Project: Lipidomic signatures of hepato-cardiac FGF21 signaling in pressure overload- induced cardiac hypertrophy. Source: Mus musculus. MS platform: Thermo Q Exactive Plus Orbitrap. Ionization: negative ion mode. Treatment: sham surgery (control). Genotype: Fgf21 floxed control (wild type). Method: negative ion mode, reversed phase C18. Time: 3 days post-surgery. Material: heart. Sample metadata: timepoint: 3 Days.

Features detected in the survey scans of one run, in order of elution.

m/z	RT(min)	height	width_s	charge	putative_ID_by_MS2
201.8582	8.17	3.8e5	22	-
761.5353	8.25	4.7e5	14	1	PG 35:1, C41H79O10P [M-H]-
748.5303	8.26	5.1e6	10	1	C43H76NO7P [M-H]-
764.5253	8.27	5.7e6	13	1	PE 38:5, C43H76NO8P [M-H]-
786.5669	8.27	2.1e6	12	1
812.5828	8.27	1.0e6	14	1
193.9258	8.27	3.0e5	80	-
186.1027	8.31	5.7e5	35	-
838.5982	8.37	3.1e6	9	1
816.5778	8.37	2.1e6	9	1	PC 35:2, C43H82NO8P [M+HCOO]-
848.5825	8.37	9.5e5	8	1
833.5551	8.45	6.6e5	17	-
1027.5234	8.45	3.2e5	26	1
854.5933	8.47	9.3e5	9	-
799.5501	8.47	3.5e5	13	1
832.5515	8.48	1.3e6	15	-
774.5464	8.48	1.1e6	13	1
855.5972	8.50	5.0e5	9	1
798.5455	8.51	4.7e5	12	-
868.5650	8.53	3.5e5	11	1
878.5929	8.54	1.9e8	11	1
789.5862	8.54	3.7e5	13	1
992.5698	8.54	3.1e5	18	1
722.5141	8.55	2.1e7	8	1	C41H74NO7P [M-H]-
775.5979	8.55	4.0e6	12	1	SM 36:1;O2, C41H83N2O6P [M+HCOO]-
818.5725	8.55	1.3e6	13	1	C47H82NO8P [M-H]-
788.5816	8.58	6.5e5	14	-
748.5298	8.66	2.4e7	8	1	C43H76NO7P [M-H]-
752.5242	8.66	1.6e6	8	1
904.6088	8.66	1.2e6	11	1
848.4549	8.68	4.2e5	7	1
766.5403	8.69	5.0e5	11	1
761.5331	8.70	8.7e5	11	-
781.5703	8.71	6.4e5	13	-
897.4588	8.72	3.7e5	12	-
760.5297	8.74	1.7e6	11	-
778.5619	8.76	2.8e7	12	1
186.1027	8.91	5.0e5	37	-
774.5458	8.92	3.2e6	12	1	C45H78NO7P [M-H]-
698.5141	8.99	5.1e6	10	1	C39H74NO7P [M-H]-
801.6146	9.00	4.3e6	11	1	SM 38:2;O2, C43H85N2O6P [M+HCOO]-
744.5569	9.00	3.4e5	14	-
953.5069	9.02	3.6e5	17	1
804.5777	9.03	4.8e7	16	1
834.5672	9.03	3.2e5	13	1
750.5455	9.07	1.4e6	10	1
728.5248	9.07	4.2e5	10	1	C40H76NO8P [M-H]-
818.5715	9.08	3.3e5	9	1	C47H82NO8P [M-H]-
760.5299	9.09	6.0e6	11	1	C44H76NO7P [M-H]-
582.5112	9.10	2.1e6	9	1
696.4887	9.10	2.9e5	7	-
860.4553	9.16	3.2e5	8	1
855.5957	9.27	1.8e7	12	1
724.5298	9.27	1.1e6	19	1	C41H76NO7P [M-H]-
854.5925	9.30	3.4e7	13	-	PC 38:4, C46H84NO8P [M+HCOO]-
790.5406	9.36	3.4e8	11	1	C45H78NO8P [M-H]-
890.4655	9.36	8.0e6	17	1
888.4720	9.39	4.7e5	16	-
789.5503	9.42	4.9e5	9	-
883.6185	9.43	5.3e5	11	-
893.4719	9.43	3.8e5	17	-
880.6086	9.45	1.1e7	13	1
816.5559	9.45	5.6e6	6	1
788.5462	9.45	8.5e5	14	-
200.8580	9.45	4.6e5	7	-
775.5507	9.46	1.8e6	13	1	PG 36:1, C42H81O10P [M-H]-
939.4702	9.50	6.4e5	16	-
748.5298	9.51	2.0e6	13	1	C43H76NO7P [M-H]-
690.5090	9.51	5.5e5	8	1
608.5269	9.53	9.2e5	9	1
940.4716	9.53	3.7e5	17	-
892.6090	9.57	5.1e5	12	1	PC 41:6, C49H86NO8P [M+HCOO]-
724.5301	9.66	5.2e5	14	-
862.5980	9.70	2.6e6	13	1
830.5937	9.71	4.0e7	14	1	PC 36:2, C44H84NO8P [M+HCOO]-
979.5230	9.74	3.8e5	17	1
716.5249	9.79	2.0e6	16	1	PE 34:1, C39H76NO8P [M-H]-
856.6090	9.81	1.3e6	14	1	PC 38:3, C46H86NO8P [M+HCOO]-
804.5566	9.82	3.6e5	11	1
736.5302	9.90	4.3e5	10	1
892.6088	9.98	3.6e6	14	1	PC 41:6, C49H86NO8P [M+HCOO]-
789.6137	9.98	1.3e6	16	1	SM 37:1;O2, C42H85N2O6P [M+HCOO]-
915.4700	9.98	9.6e5	20	1
914.4716	9.98	4.2e5	16	-
766.5408	10.02	9.0e7	11	1
866.4656	10.02	5.8e6	10	1
159.9744	10.02	3.6e5	4	-
864.4712	10.02	3.2e5	9	1
762.5462	10.05	4.0e5	11	1
892.4821	10.13	4.3e5	8	1
792.5567	10.17	1.2e7	11	1	PE 40:5, C45H80NO8P [M-H]-
941.4854	10.18	4.0e5	7	1
762.5673	10.18	3.1e5	23	-
212.9102	10.26	3.1e5	20	-
864.6142	10.29	1.1e6	13	1	C49H87NO9P-
804.5568	10.30	1.4e6	11	1	PE 41:6, C46H80NO8P [M-H]-
200.8581	10.31	1.7e6	19	-
201.8582	10.31	3.9e5	17	-
215.8454	10.31	2.9e5	12	-
258.9010	10.32	5.7e5	19	-
342.8560	10.34	3.6e5	11	-
906.6250	10.35	9.5e5	10	1	PC 42:6, C50H88NO8P [M+HCOO]-
788.5826	10.36	1.2e6	11	1
818.5931	10.36	7.9e5	18	1
891.4696	10.41	4.2e5	8	1
880.6087	10.46	3.6e6	13	1
815.6298	10.46	5.9e5	14	-	SM 39:2;O2, C44H87N2O6P [M+HCOO]-
581.5272	10.46	3.8e5	57	-
159.9744	10.47	4.5e5	27	-
842.4656	10.48	1.3e6	9	1
742.5410	10.49	1.9e7	12	1
816.6334	10.49	3.4e5	12	-
856.6084	10.52	2.3e6	17	1	PC 38:3, C46H86NO8P [M+HCOO]-
768.5575	10.53	7.2e5	13	-	PE 38:3, C43H80NO8P [M-H]-
764.5829	10.53	6.2e5	22	1
872.4767	10.56	5.5e5	10	-
774.5458	10.57	1.1e8	11	1
750.5451	10.57	1.1e6	12	1
769.5604	10.57	3.6e5	14	1
874.4707	10.59	9.8e6	11	1
710.5044	10.59	4.2e5	10	1
596.5267	10.61	1.9e6	10	1
800.5611	10.64	2.0e6	11	1
780.5550	10.64	5.2e5	10	1
922.4766	10.64	3.5e5	17	-
923.4750	10.69	9.5e5	22	1
904.4819	10.69	3.7e5	9	1
804.5567	10.75	9.0e6	11	1	PE 41:6, C46H80NO8P [M-H]-
953.4857	10.76	3.3e5	9	1
868.6092	10.85	1.0e6	16	1	PC 39:4, C47H86NO8P [M+HCOO]-
790.5984	10.89	6.9e5	22	1
212.9103	10.89	3.3e5	49	-
258.9011	10.95	1.3e6	16	-
674.5142	10.96	2.9e5	11	1
894.6253	11.00	3.9e5	14	-	PC 41:5, C49H88NO8P [M+HCOO]-
199.8504	11.03	5.7e5	24	-
401.8815	11.03	3.1e5	19	1
287.9041	11.03	3.0e5	20	-
258.9011	11.04	1.3e6	4	-
215.8454	11.04	4.9e5	36	-
201.8582	11.08	9.1e5	40	1
776.5619	11.11	4.2e6	11	1	C45H80NO7P [M-H]-
780.5564	11.11	4.4e5	13	1
258.9011	11.12	1.3e6	4	-
198.8637	11.13	4.2e5	41	-
259.9012	11.13	3.3e5	40	-
792.5569	11.23	1.4e7	13	1	PE 40:5, C45H80NO8P [M-H]-
941.4857	11.23	4.6e5	12	1
700.5301	11.26	2.3e6	14	1	C39H76NO7P [M-H]-
768.5564	11.30	2.5e6	11	1	PE 38:3, C43H80NO8P [M-H]-
258.9010	11.32	1.3e6	18	-
200.8581	11.33	3.9e6	41	-
844.6087	11.33	9.3e5	15	1	PC 37:2, C45H86NO8P [M+HCOO]-
750.5459	11.45	1.2e7	11	1	C43H78NO7P [M-H]-
882.6246	11.46	1.1e6	13	1
899.4749	11.46	5.6e5	11	1
850.4709	11.49	5.6e5	10	1
803.6302	11.54	1.7e7	14	1	SM 38:1;O2, C43H87N2O6P [M+HCOO]-
906.6247	11.55	1.3e6	16	1	PC 42:6, C50H88NO8P [M+HCOO]-
829.6454	11.55	5.2e5	16	1	SM 40:2;O2, C45H89N2O6P [M+HCOO]-
776.5616	11.57	8.9e6	13	1	C45H80NO7P [M-H]-
780.5561	11.57	2.2e6	13	1
925.4907	11.57	5.2e5	12	1
876.4866	11.57	5.0e5	11	1
159.9744	11.61	5.3e5	157	-
788.5615	11.71	3.8e5	14	-
816.6137	11.73	2.9e5	19	-
201.8582	11.74	3.7e5	18	-
200.8581	11.75	1.5e6	19	-
258.9010	11.75	5.2e5	16	-
806.5934	11.78	6.1e6	16	1
808.5994	11.82	7.2e5	15	-
342.8559	11.85	4.6e5	72	-
215.8454	11.86	2.9e5	17	-
818.5720	11.89	4.4e5	12	1	PE 42:6, C47H82NO8P [M-H]-
341.8580	11.89	2.8e5	51	-
726.5458	12.00	6.3e6	13	1	C41H78NO7P [M-H]-
855.6609	12.00	2.0e6	13	1	SM 42:3;O2, C47H91N2O6P [M+HCOO]-
752.5610	12.01	6.6e5	14	-
875.4745	12.01	2.9e5	13	1
753.5645	12.04	3.1e5	14	-
832.6091	12.09	1.4e7	26	1
756.5560	12.09	4.3e5	13	1
829.6459	12.11	3.5e6	14	1
778.5771	12.15	1.0e6	14	1	C45H82NO7P [M-H]-
788.5614	12.17	1.1e6	14	1	C46H80NO7P [M-H]-
835.6179	12.17	3.8e5	27	-
610.5424	12.26	2.1e6	10	1
794.5721	12.26	1.6e6	13	1	C45H82NO8P [M-H]-
724.5203	12.27	7.9e5	10	1
818.5723	12.40	2.4e6	12	1	PE 42:6, C47H82NO8P [M-H]-
882.6249	12.46	3.3e5	17	-	PC 40:4, C48H88NO8P [M+HCOO]-
258.9010	12.49	1.1e6	15	1
212.9102	12.53	3.3e5	55	-
728.5616	12.59	6.7e5	15	1
718.5408	12.60	1.4e6	13	1	PE 34:0, C39H78NO8P [M-H]-
215.8454	12.68	4.4e5	42	-
199.8503	12.72	6.2e5	37	-
401.8814	12.72	3.4e5	37	-
776.5615	12.73	8.7e5	15	1	C45H80NO7P [M-H]-
198.8636	12.78	4.1e5	43	-
259.9011	12.78	3.2e5	39	-
200.8581	12.82	4.0e6	43	-
201.8582	12.82	9.5e5	42	-
636.5584	12.83	2.4e6	11	1
258.9010	12.83	1.3e6	30	-
750.5354	12.84	6.5e5	12	1
752.5609	12.90	3.8e5	20	1
806.5721	12.91	3.3e5	12	1
744.5569	13.00	8.2e6	8	1
186.1027	13.01	5.8e5	251	-
858.6244	13.05	1.7e6	12	1	PC 38:2, C46H88NO8P [M+HCOO]-
764.5611	13.06	4.9e5	5	1
843.6608	13.09	1.5e6	6	1	SM 41:2;O2, C46H91N2O6P [M+HCOO]-
790.5772	13.09	3.6e5	6	1
794.5720	13.10	3.4e6	5	1	PE 40:4, C45H82NO8P [M-H]-
636.5581	13.10	1.6e6	4	1
750.5348	13.10	4.4e5	4	1
931.6231	13.10	3.3e5	6	1
817.6458	13.11	1.7e7	6	1
875.6874	13.11	1.2e6	5	1
820.5876	13.11	5.1e5	6	1	PE 42:5, C47H84NO8P [M-H]-
770.5718	13.13	2.9e6	6	1
849.6714	13.14	5.3e5	5	1
878.5932	13.14	2.9e5	27	1	PC 40:6, C48H84NO8P [M+HCOO]-
1185.7367	13.17	8.8e5	9	1
820.6086	13.17	5.9e5	5	1
825.6053	13.18	6.1e5	5	1
796.5884	13.19	4.2e5	5	1
740.5611	13.20	4.6e5	5	1
723.5360	13.21	5.1e5	15	1
778.5767	13.22	5.3e6	4	1
828.5923	13.22	3.0e6	4	1
609.5580	13.22	2.5e6	6	1
1263.8306	13.22	3.0e5	3	1
802.5770	13.24	5.1e7	4	1
902.5021	13.24	2.1e6	4	1
846.6237	13.24	1.7e6	8	1	PC 37:1, C45H88NO8P [M+HCOO]-
581.5269	13.24	8.6e5	7	-
950.5073	13.24	3.5e5	5	-
870.5639	13.24	3.2e5	5	1
843.6605	13.25	4.6e6	6	1	SM 41:2;O2, C46H91N2O6P [M+HCOO]-
951.5060	13.25	6.9e5	6	1
624.5578	13.27	5.3e6	4	1	C38H74NO5-
650.5737	13.27	1.0e6	3	1	C40H76NO5-
738.5356	13.27	1.0e6	4	1
641.5482	13.27	5.3e5	4	1
792.6136	13.29	8.6e5	7	1
656.5845	13.30	9.8e5	4	1	C39H78NO6-
770.5601	13.30	4.3e5	3	1
702.5456	13.33	2.5e6	4	1	C39H78NO7P [M-H]-
200.8580	13.33	1.9e6	8	-
258.9009	13.33	6.6e5	8	-
201.8582	13.33	4.2e5	8	-
780.5929	13.36	1.1e6	4	1
820.5879	13.37	4.0e5	4	1
818.6293	13.37	3.7e5	9	1
650.5740	13.39	4.1e6	4	1
764.5513	13.39	1.0e6	4	1
758.5716	13.39	5.9e5	5	1	C42H81NO8P-
667.5642	13.39	5.1e5	3	1
728.5614	13.40	5.0e6	5	1	C41H79NO7P-
846.6683	13.40	4.4e5	3	1
212.9102	13.41	3.1e5	11	-
778.5768	13.43	7.2e6	5	1
1006.6063	13.43	4.0e5	5	1
971.6537	13.43	3.7e5	5	1
847.6478	13.43	3.0e5	4	-
934.6561	13.43	3.0e5	5	1
857.6762	13.44	3.7e7	5	1	SM 42:2;O2, C47H93N2O6P [M+HCOO]-
804.5928	13.44	2.7e6	9	1	C47H84NO7P [M-H]-
797.6449	13.44	2.9e5	7	1
582.5304	13.46	2.9e5	11	-
831.6611	13.47	6.8e7	5	1
945.6379	13.47	5.8e5	7	1
771.6420	13.47	5.4e5	5	1
821.6321	13.47	4.6e5	6	1
848.6504	13.47	4.3e5	7	1
979.5919	13.47	3.4e5	7	-
980.5904	13.48	5.6e5	7	1
771.6297	13.48	5.1e5	5	1
899.6473	13.48	3.7e5	5	1
834.6242	13.51	1.6e6	6	1
730.5769	13.51	7.8e5	6	1
860.6396	13.53	5.2e6	7	1
754.5766	13.54	4.2e6	4	1
780.5924	13.54	2.0e6	5	1	C45H83NO7P-
1187.7521	13.54	2.8e5	8	1
806.6086	13.56	5.9e5	4	1
846.6026	13.58	6.0e5	5	1	PE 44:6, C49H86NO8P [M-H]-
844.6084	13.59	3.1e5	13	1
706.5613	13.61	6.0e5	4	1
638.5740	13.63	2.8e7	4	1
752.5512	13.63	3.7e6	4	1
655.5640	13.63	2.2e6	4	1
628.5450	13.63	1.0e6	4	1
746.5719	13.64	1.9e6	5	1
772.5874	13.65	6.0e6	4	1	PE 38:1, C43H84NO8P [M-H]-
756.5924	13.65	1.1e6	6	1	C43H84NO7P [M-H]-
854.6739	13.65	5.9e5	3	1
828.6587	13.68	1.8e6	4	1
942.6357	13.68	7.7e5	4	1
798.6031	13.68	4.8e5	6	1	PE 40:2, C45H86NO8P [M-H]-
845.6484	13.68	2.8e5	4	-
690.6053	13.70	6.1e6	3	1
804.5823	13.70	1.3e6	3	1
707.5954	13.70	5.4e5	3	1
860.6976	13.70	5.0e5	6	1
681.5796	13.71	2.0e6	4	1
848.6189	13.71	4.0e5	5	1
664.5900	13.73	2.1e7	4	1
778.5669	13.73	4.0e6	4	1
654.5609	13.73	9.0e5	4	-
886.6559	13.73	5.2e5	7	1
732.5771	13.73	4.8e5	4	1
833.6776	13.74	9.1e5	5	1
200.8580	13.75	1.5e6	11	-
822.6035	13.75	6.3e5	4	1	PE 42:4, C47H86NO8P [M-H]-
258.9009	13.75	5.8e5	11	-
201.8582	13.75	3.7e5	10	-
871.6925	13.77	5.5e5	5	1	SM 43:2;O2, C48H95N2O6P [M+HCOO]-
845.6768	13.80	2.0e7	5	1
959.6541	13.80	4.5e5	7	1
994.6071	13.80	3.7e5	7	1
835.6485	13.80	3.1e5	7	1
862.6665	13.80	2.8e5	6	1
877.7029	13.82	3.6e5	5	1
913.6637	13.82	2.8e5	7	1
637.5899	13.83	5.3e5	8	1
652.5898	13.84	1.1e6	3	1
640.5894	13.85	4.4e5	3	1
766.5670	13.85	3.4e5	3	1
830.6090	13.86	6.0e5	4	1	C49H86NO7P [M-H]-
806.6085	13.86	4.3e5	4	1
824.6090	13.89	3.3e5	4	1
710.6317	13.91	3.6e5	4	1	C43H84NO6-
258.9010	13.92	7.0e5	5	-
678.6052	13.93	7.1e5	4	1
652.5901	13.94	6.5e6	4	1
766.5671	13.94	1.4e6	4	1
669.5801	13.94	6.9e5	4	1
642.5610	13.94	3.1e5	4	1
730.5771	13.97	9.3e5	5	1
258.9010	13.97	8.5e5	3	-
684.6158	13.97	5.6e5	6	1
640.5897	13.97	3.1e5	3	1
756.5926	13.98	8.7e5	7	1
842.6742	13.98	7.4e5	4	1
198.8636	13.98	3.2e5	12	-
798.5931	13.98	3.1e5	7	1
874.7007	13.99	3.3e5	3	1
678.6056	14.03	7.2e6	3	1
200.8581	14.04	2.7e6	12	-
792.5830	14.04	1.6e6	3	1
695.5955	14.04	7.3e5	3	1
201.8582	14.04	6.0e5	12	-
243.8993	14.04	5.5e5	12	-
1100.7705	14.08	3.2e5	4	1
758.6084	14.09	3.0e5	7	1	C43H86NO7P [M-H]-
888.6718	14.09	3.0e5	13	-	PC 40:1, C48H94NO8P [M+HCOO]-
859.6925	14.11	1.9e7	6	1
1008.6229	14.11	3.9e5	7	1
973.6701	14.12	4.4e5	8	1
927.6802	14.12	3.1e5	7	1
849.6639	14.12	2.9e5	7	1
749.5888	14.14	6.4e5	3	1
874.6340	14.14	3.3e5	4	1	PE 46:6, C51H90NO8P [M-H]-
1007.7342	14.19	3.7e5	4	1
692.6212	14.21	1.1e7	4	1
806.5987	14.21	2.4e6	3	1
709.6111	14.21	1.1e6	3	1
682.5919	14.21	4.6e5	3	-
666.6057	14.24	3.0e7	4	1
158.9743	14.24	5.7e6	160	-
780.5827	14.24	4.3e6	4	1
683.5953	14.24	2.2e6	4	1
656.5767	14.24	1.4e6	4	1
159.9744	14.24	6.5e5	95	1
734.5928	14.24	5.0e5	4	1
201.8582	14.24	4.9e5	6	-
1052.7708	14.25	4.7e5	5	1
156.9799	14.25	2.8e5	42	-
856.6897	14.27	1.2e6	3	1
258.9009	14.27	8.2e5	7	-
800.6188	14.27	3.9e5	8	1	PE 40:1, C45H88NO8P [M-H]-
970.6671	14.27	3.6e5	4	1
850.6347	14.30	5.6e5	4	1	PE 44:4, C49H90NO8P [M-H]-
692.6215	14.33	5.7e6	3	1
806.5988	14.33	1.5e6	3	1
709.6112	14.33	6.0e5	4	1
914.6878	14.33	3.8e5	9	1	PC 42:2, C50H96NO8P [M+HCOO]-
199.8503	14.37	2.9e5	10	-
873.7084	14.41	7.2e5	8	1
244.8972	14.45	4.6e5	21	-
212.9102	14.45	4.3e5	55	-
668.6215	14.45	3.3e5	3	1
199.8503	14.47	3.4e5	4	-
706.6368	14.50	3.0e5	5	1
1009.7495	14.51	7.9e5	5	1	C58H106O11P-
794.5986	14.53	2.2e6	4	1
